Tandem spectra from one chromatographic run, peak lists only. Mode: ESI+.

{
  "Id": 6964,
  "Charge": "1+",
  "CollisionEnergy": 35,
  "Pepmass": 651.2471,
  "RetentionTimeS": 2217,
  "mz_array": [309.279,327.357,401.654,435.220,489.013,569.812,615.251,632.700,633.430,639.852],
  "intensity_array": [259,289,266,224,889,450,427,428,999,779]
}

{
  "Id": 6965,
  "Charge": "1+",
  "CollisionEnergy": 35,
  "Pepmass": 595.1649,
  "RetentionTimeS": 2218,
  "mz_array": [457.152,475.198,511.290,523.117,529.202,541.099,559.246,577.209],
  "intensity_array": [254,88,127,44,165,94,241,999]
}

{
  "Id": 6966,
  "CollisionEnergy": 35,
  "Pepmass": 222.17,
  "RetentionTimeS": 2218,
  "mz_array": [187.044,204.797],
  "intensity_array": [59,999]
}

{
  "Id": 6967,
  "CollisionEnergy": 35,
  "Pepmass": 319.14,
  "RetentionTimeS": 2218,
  "mz_array": [119.905,156.974,175.032,200.076,218.077,240.272,265.194,283.008,301.183,302.232],
  "intensity_array": [195,230,262,145,475,147,228,237,616,999]
}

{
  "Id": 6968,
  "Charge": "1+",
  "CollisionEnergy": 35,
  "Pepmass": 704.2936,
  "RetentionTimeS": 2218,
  "mz_array": [524.995,542.290,542.920,605.523,643.290,650.584,651.198,668.503,669.205,686.517],
  "intensity_array": [131,167,129,141,151,350,150,542,136,999]
}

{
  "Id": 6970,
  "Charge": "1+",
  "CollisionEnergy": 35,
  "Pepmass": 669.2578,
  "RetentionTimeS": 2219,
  "mz_array": [489.014,507.185,527.591,542.196,606.480,623.582,625.252,642.152,651.341,657.588],
  "intensity_array": [181,207,154,232,224,143,154,305,999,367]
}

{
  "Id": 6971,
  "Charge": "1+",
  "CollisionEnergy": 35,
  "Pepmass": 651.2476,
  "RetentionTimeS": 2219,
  "mz_array": [309.070,315.199,326.669,361.142,489.284,505.062,506.578,561.435,581.134,633.167],
  "intensity_array": [321,152,320,193,999,148,268,358,185,999]
}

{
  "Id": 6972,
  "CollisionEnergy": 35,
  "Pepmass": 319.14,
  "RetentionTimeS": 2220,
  "mz_array": [136.009,156.954,163.974,174.984,200.107,218.203,257.185,283.213,301.240,302.269],
  "intensity_array": [112,132,141,188,125,295,120,111,416,999]
}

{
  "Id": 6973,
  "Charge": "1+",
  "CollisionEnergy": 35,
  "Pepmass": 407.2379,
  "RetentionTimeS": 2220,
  "mz_array": [323.174,371.253,389.148],
  "intensity_array": [430,687,999]
}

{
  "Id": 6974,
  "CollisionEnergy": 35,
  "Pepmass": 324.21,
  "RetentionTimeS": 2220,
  "mz_array": [268.125,306.096],
  "intensity_array": [999,41]
}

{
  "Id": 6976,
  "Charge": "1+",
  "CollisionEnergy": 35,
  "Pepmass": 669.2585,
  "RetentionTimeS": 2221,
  "mz_array": [185.982,489.180,507.109,577.134,597.402,624.280,633.198,650.693,651.531,660.512],
  "intensity_array": [113,438,726,231,160,129,208,594,999,269]
}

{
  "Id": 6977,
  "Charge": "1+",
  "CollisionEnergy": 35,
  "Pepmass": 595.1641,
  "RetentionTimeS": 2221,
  "mz_array": [433.314,457.164,475.167,499.324,511.137,529.208,541.204,559.288,577.184],
  "intensity_array": [48,226,118,53,171,100,94,232,999]
}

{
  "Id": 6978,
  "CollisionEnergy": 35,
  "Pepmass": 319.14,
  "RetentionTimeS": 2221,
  "mz_array": [120.003,164.034,175.013,200.174,218.088,257.227,265.076,283.184,301.131,302.170],
  "intensity_array": [91,126,259,143,332,210,131,126,329,999]
}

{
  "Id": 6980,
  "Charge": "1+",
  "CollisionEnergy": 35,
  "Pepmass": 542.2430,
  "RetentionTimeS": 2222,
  "mz_array": [367.298,371.255,390.391,408.241,426.332,427.216,489.034,506.588,524.244,533.156],
  "intensity_array": [116,132,293,118,137,286,260,458,999,230]
}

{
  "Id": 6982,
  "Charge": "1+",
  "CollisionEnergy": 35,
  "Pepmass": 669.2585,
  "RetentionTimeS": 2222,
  "mz_array": [298.101,389.448,507.398,549.196,551.408,593.046,610.495,615.391,625.221,651.173],
  "intensity_array": [464,438,650,582,793,700,999,434,797,848]
}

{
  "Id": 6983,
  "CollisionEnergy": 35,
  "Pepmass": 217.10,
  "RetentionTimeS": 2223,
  "mz_array": [143.990,171.113,173.099,199.064],
  "intensity_array": [999,224,190,55]
}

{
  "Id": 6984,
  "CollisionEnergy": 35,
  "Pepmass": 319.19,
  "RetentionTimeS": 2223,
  "mz_array": [157.059,175.001,200.062,218.061,257.225,265.056,283.037,284.277,301.184,302.224],
  "intensity_array": [138,159,129,419,183,118,212,99,386,999]
}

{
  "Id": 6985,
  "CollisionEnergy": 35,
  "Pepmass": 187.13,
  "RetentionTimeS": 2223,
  "mz_array": [122.963,139.062,150.987,157.040,168.984],
  "intensity_array": [71,96,684,818,999]
}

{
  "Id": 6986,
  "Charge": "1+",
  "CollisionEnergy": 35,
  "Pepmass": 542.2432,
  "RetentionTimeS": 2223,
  "mz_array": [363.096,372.124,409.247,410.253,426.112,489.126,505.483,506.910,524.252,533.312],
  "intensity_array": [161,333,176,280,218,748,175,518,999,421]
}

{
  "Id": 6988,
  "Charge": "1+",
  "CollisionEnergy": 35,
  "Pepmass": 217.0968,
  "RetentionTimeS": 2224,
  "mz_array": [143.975,171.059,173.063,188.019],
  "intensity_array": [999,230,181,43]
}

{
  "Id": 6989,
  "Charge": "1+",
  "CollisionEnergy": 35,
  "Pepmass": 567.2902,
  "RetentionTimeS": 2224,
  "mz_array": [217.084,405.266,476.448,521.629,531.712,548.719,549.365,550.380,557.793,558.587],
  "intensity_array": [999,155,75,118,88,170,556,229,156,90]
}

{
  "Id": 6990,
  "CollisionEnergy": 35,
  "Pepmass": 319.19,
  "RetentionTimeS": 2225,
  "mz_array": [164.025,174.942,200.095,202.152,218.128,257.127,265.109,283.166,301.141,302.233],
  "intensity_array": [107,189,96,91,415,214,105,156,358,999]
}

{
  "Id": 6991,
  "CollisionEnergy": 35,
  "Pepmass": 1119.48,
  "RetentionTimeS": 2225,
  "mz_array": [1085.181,1093.949,1096.322,1099.719,1101.513,1102.587,1104.071,1105.093,1106.526,1107.481],
  "intensity_array": [61,87,152,103,108,228,870,592,999,785]
}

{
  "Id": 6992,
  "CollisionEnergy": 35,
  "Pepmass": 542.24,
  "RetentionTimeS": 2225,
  "mz_array": [287.161,363.236,427.394,458.138,464.266,480.501,506.200,507.137,524.238,529.822],
  "intensity_array": [155,104,75,108,121,169,178,438,999,159]
}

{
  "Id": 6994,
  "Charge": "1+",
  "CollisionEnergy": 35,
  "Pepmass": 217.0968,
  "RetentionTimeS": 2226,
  "mz_array": [143.998,171.047,173.081,187.966],
  "intensity_array": [999,235,185,40]
}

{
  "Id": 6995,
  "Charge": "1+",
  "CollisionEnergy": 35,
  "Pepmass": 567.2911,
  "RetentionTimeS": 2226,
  "mz_array": [217.032,300.134,315.040,332.850,359.295,404.973,449.403,502.987,549.200,550.314],
  "intensity_array": [999,199,173,206,133,435,134,136,807,204]
}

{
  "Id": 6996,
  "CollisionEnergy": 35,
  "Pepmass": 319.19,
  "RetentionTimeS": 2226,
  "mz_array": [164.061,174.972,200.109,218.147,240.215,257.142,265.036,283.059,301.142,302.278],
  "intensity_array": [115,174,90,359,91,133,101,117,317,999]
}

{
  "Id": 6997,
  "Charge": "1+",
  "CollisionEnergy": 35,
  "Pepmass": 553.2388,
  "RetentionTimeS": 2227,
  "mz_array": [217.047,373.271,391.120,446.213,492.802,504.311,509.455,517.300,525.272,535.361],
  "intensity_array": [999,65,100,62,68,67,58,50,56,180]
}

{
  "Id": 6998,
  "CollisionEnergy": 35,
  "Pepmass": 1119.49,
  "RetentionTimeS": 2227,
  "mz_array": [1059.564,1081.054,1091.241,1096.874,1102.565,1103.792,1104.464,1105.259,1106.508,1107.277],
  "intensity_array": [109,90,133,152,113,255,661,431,249,999]
}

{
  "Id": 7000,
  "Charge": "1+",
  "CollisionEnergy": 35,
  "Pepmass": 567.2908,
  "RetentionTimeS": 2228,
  "mz_array": [217.102,332.753,387.440,402.400,405.250,531.147,540.434,549.233,550.223,558.369],
  "intensity_array": [999,86,181,128,140,113,79,905,82,191]
}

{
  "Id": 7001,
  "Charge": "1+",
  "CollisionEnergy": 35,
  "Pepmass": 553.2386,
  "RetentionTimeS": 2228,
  "mz_array": [216.989,348.300,382.012,390.765,463.329,501.465,518.469,526.219,535.394,536.280],
  "intensity_array": [999,58,106,105,43,135,48,70,218,50]
}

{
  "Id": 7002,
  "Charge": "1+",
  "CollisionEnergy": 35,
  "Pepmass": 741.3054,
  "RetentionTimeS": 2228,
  "mz_array": [217.213,327.126,345.102,453.118,471.214,489.187,507.041,704.919,723.252,729.568],
  "intensity_array": [815,178,326,151,140,999,258,160,538,108]
}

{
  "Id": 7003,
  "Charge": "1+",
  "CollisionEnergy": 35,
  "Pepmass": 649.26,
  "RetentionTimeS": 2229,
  "mz_array": [217.057,307.171,468.149,487.058,499.351,567.709,593.381,613.170,631.262,638.440],
  "intensity_array": [999,120,60,300,118,169,69,70,268,128]
}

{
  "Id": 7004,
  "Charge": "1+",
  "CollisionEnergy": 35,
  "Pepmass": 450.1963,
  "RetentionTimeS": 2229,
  "mz_array": [252.852,270.762,287.204,288.202,325.029,360.162,369.125,431.309,432.332,432.988],
  "intensity_array": [79,206,56,43,999,48,48,90,260,77]
}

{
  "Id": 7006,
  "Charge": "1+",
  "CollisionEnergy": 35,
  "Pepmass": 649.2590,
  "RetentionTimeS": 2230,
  "mz_array": [217.112,559.380,595.309,612.783,613.608,630.604,631.360,636.242,637.229,639.949],
  "intensity_array": [999,68,70,57,125,185,277,67,93,119]
}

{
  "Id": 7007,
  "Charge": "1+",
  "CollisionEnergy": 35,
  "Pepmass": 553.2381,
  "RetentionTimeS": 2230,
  "mz_array": [217.139,319.320,388.475,421.357,427.087,465.519,520.228,535.276,544.173,544.803],
  "intensity_array": [999,52,42,106,43,46,44,315,68,63]
}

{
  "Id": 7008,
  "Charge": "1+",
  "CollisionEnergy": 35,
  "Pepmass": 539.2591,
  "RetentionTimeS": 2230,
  "mz_array": [217.047,269.888,359.248,435.067,449.345,477.176,504.073,521.109,522.523,526.985],
  "intensity_array": [999,51,71,54,123,46,43,168,60,179]
}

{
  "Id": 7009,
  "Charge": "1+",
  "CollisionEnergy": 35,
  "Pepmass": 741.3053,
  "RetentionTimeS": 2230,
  "mz_array": [216.995,327.102,344.966,452.939,471.267,489.029,579.268,714.399,723.033,729.696],
  "intensity_array": [547,180,214,192,150,999,246,122,389,106]
}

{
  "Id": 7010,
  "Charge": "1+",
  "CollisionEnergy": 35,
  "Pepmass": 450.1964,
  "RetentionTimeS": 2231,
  "mz_array": [162.905,252.848,287.161,289.001,325.113,414.338,431.236,432.342,433.207,441.338],
  "intensity_array": [70,160,41,50,999,50,160,368,82,98]
}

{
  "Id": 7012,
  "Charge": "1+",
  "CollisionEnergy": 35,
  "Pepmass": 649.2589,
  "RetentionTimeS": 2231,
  "mz_array": [216.964,487.124,541.352,568.109,631.163],
  "intensity_array": [999,61,48,52,137]
}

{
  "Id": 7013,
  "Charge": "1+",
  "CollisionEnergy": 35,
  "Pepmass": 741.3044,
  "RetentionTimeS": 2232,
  "mz_array": [217.000,309.202,327.062,345.002,452.965,471.105,489.042,687.367,714.174,723.088],
  "intensity_array": [717,106,75,98,100,229,999,115,71,515]
}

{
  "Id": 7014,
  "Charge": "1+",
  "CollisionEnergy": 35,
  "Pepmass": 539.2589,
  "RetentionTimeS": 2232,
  "mz_array": [217.061,377.344,378.274,399.248,449.298,486.723,496.988,503.142,521.139,530.315],
  "intensity_array": [999,44,100,73,43,51,61,150,282,181]
}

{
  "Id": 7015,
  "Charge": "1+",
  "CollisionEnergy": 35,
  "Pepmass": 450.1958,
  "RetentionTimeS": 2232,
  "mz_array": [162.865,253.164,270.839,324.980,431.303,432.294],
  "intensity_array": [47,57,245,999,131,400]
}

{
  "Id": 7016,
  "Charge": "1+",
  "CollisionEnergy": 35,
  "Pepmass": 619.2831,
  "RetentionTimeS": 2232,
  "mz_array": [217.074,241.091,403.034,438.367,498.488,582.651,583.405,593.204,600.280,601.223],
  "intensity_array": [999,268,130,156,246,204,301,190,147,955]
}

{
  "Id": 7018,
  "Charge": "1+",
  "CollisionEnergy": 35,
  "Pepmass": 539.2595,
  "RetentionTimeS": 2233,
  "mz_array": [217.156,361.094,399.229,495.303,520.449,521.349,530.388],
  "intensity_array": [999,109,43,201,47,254,83]
}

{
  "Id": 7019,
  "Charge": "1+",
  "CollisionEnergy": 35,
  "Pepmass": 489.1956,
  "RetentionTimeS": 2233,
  "mz_array": [164.892,183.048,291.117,309.052,327.094,345.161,435.212,453.297,471.260,480.190],
  "intensity_array": [63,250,211,278,960,601,160,578,999,145]
}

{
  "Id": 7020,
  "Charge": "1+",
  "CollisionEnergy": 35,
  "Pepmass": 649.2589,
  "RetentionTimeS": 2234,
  "mz_array": [217.019,218.058,300.022,487.401,489.438,530.282,536.261,564.300,614.141,632.262],
  "intensity_array": [989,879,87,91,128,64,75,95,200,999]
}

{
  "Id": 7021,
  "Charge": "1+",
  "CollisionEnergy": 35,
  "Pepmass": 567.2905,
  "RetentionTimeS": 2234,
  "mz_array": [217.140,218.108,406.352,441.830,479.174,540.102,541.695,549.949,550.558,552.427],
  "intensity_array": [636,427,311,161,356,187,206,999,402,520]
}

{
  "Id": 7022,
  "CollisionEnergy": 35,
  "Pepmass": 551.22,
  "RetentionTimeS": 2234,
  "mz_array": [217.191,428.522,526.715,533.130,540.789],
  "intensity_array": [999,60,75,239,46]
}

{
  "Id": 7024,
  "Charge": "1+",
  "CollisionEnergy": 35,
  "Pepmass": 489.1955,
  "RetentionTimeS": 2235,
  "mz_array": [182.987,201.244,291.024,309.240,327.160,345.200,435.312,436.831,453.103,471.351],
  "intensity_array": [216,116,381,390,999,538,145,118,293,754]
}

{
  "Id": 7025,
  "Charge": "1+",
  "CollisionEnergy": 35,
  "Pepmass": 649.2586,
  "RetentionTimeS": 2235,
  "mz_array": [217.169,218.109,326.338,526.775,535.146,560.297,590.411,596.238,614.361,632.429],
  "intensity_array": [999,602,70,68,76,140,115,158,132,412]
}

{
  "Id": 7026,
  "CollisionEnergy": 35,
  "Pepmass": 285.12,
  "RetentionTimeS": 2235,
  "mz_array": [207.071,267.128],
  "intensity_array": [235,999]
}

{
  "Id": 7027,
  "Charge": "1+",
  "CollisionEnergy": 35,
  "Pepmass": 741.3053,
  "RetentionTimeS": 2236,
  "mz_array": [217.032,327.147,382.292,404.988,422.504,489.869,507.195,634.213,719.006,723.785],
  "intensity_array": [453,257,202,235,442,999,270,323,469,309]
}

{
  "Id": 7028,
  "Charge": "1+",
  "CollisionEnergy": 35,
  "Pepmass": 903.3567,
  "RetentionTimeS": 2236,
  "mz_array": [309.225,453.107,471.088,489.111,651.139,884.777,885.505,887.713,888.730,889.918],
  "intensity_array": [327,373,477,999,452,306,688,298,363,558]
}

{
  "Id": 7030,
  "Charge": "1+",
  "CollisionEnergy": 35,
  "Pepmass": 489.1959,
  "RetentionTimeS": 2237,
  "mz_array": [182.955,200.936,217.123,290.951,327.155,345.114,435.259,453.146,471.331,480.183],
  "intensity_array": [258,93,80,240,765,306,223,580,999,133]
}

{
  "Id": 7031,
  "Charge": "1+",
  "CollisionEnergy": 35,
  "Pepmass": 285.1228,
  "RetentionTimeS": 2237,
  "mz_array": [207.167,267.135],
  "intensity_array": [252,999]
}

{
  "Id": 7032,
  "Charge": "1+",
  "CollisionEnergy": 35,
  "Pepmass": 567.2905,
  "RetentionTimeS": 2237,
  "mz_array": [202.030,217.035,218.112,382.387,448.047,457.330,513.357,522.025,541.380,550.263],
  "intensity_array": [129,660,575,172,205,176,142,239,185,999]
}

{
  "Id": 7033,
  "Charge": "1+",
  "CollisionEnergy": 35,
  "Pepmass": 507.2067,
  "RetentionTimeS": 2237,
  "mz_array": [217.155,309.317,345.162,380.849,417.277,453.156,470.337,471.202,488.472,489.165],
  "intensity_array": [166,71,112,66,77,78,69,256,165,999]
}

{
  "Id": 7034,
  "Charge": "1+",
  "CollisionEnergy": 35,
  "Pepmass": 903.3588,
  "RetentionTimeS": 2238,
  "mz_array": [309.244,435.230,453.264,471.205,489.053,507.163,633.170,651.079,885.062,889.821],
  "intensity_array": [407,179,308,329,999,186,182,448,290,166]
}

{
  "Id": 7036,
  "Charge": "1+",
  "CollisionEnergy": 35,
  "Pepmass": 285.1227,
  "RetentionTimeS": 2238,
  "mz_array": [207.084,267.135],
  "intensity_array": [246,999]
}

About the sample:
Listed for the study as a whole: food metagenome, blank sample
Acquired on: LTQ-FT (Thermo Fisher Scientific)
Sample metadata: organism: food metagenome; food: Honey
Title: Untargeted metabolome analysis of foods using LC-MS (1)
